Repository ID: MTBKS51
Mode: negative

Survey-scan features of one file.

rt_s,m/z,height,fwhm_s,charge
24,134.986,1.2e1,7,-
25,146.885,6.1e0,2,-
25,134.865,4.1e0,3,-
26,218.860,5.1e0,3,-
27,146.940,2.0e1,7,-
27,352.853,7.1e0,3,-
28,500.765,3.0e0,4,-
28,190.927,2.5e1,11,-
28,146.936,1.7e1,9,-
28,350.829,4.1e0,4,-
29,135.898,4.1e0,3,-
29,183.015,1.6e1,8,-
30,116.928,1.6e1,16,-
30,206.914,4.1e0,4,-
31,156.892,8.1e0,5,-
31,147.890,3.0e0,5,-
32,118.989,6.1e0,3,-
33,136.911,6.1e0,4,-
33,128.928,5.1e0,6,-
33,100.931,3.8e0,7,-
34,496.733,4.1e0,4,-
34,150.910,8.4e0,3,-
36,134.866,7.3e0,4,-
36,161.886,5.1e0,6,-
36,136.869,3.0e0,4,-
37,206.974,1.6e1,3,-
37,159.898,6.1e0,5,-
37,119.940,3.0e0,3,-
38,102.948,2.8e1,16,-
38,424.776,3.0e0,4,-
39,132.872,6.3e0,4,-
39,180.981,4.1e0,5,-
40,118.992,1.6e1,3,-
40,103.920,1.0e1,8,-
40,162.979,2.9e1,3,-
40,134.986,1.9e1,6,-
40,128.927,4.1e0,2,-
43,542.863,3.9e1,3,-
43,550.849,3.2e1,3,-
43,1462.674,3.1e1,3,-
43,1380.658,2.5e1,2,-
43,804.785,2.0e1,4,-
43,1466.663,2.0e1,2,-
43,866.780,1.7e1,3,-
44,1020.755,5.6e1,3,-
44,276.952,5.6e1,3,-
44,1102.778,5.4e1,3,-
44,1218.760,5.2e1,3,-
44,505.906,4.7e1,3,-
44,1134.723,4.3e1,3,-
44,1137.734,4.3e1,3,-
44,1090.791,4.1e1,3,-
44,540.875,3.6e1,3,-
44,994.782,3.4e1,3,-
44,118.965,3.3e1,5,-
44,1023.741,3.1e1,3,-
44,1335.716,2.7e1,2,-
44,1150.705,2.4e1,3,-
44,229.966,2.0e1,4,-
44,679.814,1.8e1,3,-
44,1707.624,1.6e1,3,-
44,1250.718,4.0e1,3,-
44,766.806,3.1e1,3,-
48,1386.354,5.6e1,3,-
52,102.055,4.6e1,3,-
52,124.980,3.0e1,4,-
53,367.105,3.1e1,4,-
53,153.996,2.6e1,5,-
54,300.038,1.5e1,3,-
55,135.028,4.1e1,5,-
55,211.899,3.0e1,4,-
57,477.031,5.2e1,7,-
57,644.164,4.4e1,3,-
57,469.006,4.1e1,3,-
57,194.929,3.7e1,4,-
57,492.992,4.8e1,11,-
57,101.023,4.6e1,3,-
57,129.015,2.7e1,5,-
58,491.987,5.4e1,4,-
58,578.975,4.2e1,4,-
58,549.052,3.2e1,9,-
58,306.074,2.5e1,4,-
58,922.089,5.2e1,3,-
58,1021.064,4.4e1,3,-
58,458.017,3.8e1,4,-
58,137.917,2.9e1,3,-
58,195.905,2.8e1,3,-
59,491.980,5.1e1,3,-
59,700.972,3.5e1,4,-
59,707.883,3.0e1,4,-
59,528.034,2.8e1,5,-
59,146.046,2.6e1,6,-
59,458.033,1.3e1,5,-
60,107.990,1.7e1,5,-
61,368.814,3.3e1,3,-
61,343.118,1.7e1,2,-
61,779.921,1.2e1,2,-
61,116.928,1.9e1,5,-
62,614.922,2.1e1,4,-
62,748.868,2.8e1,2,-
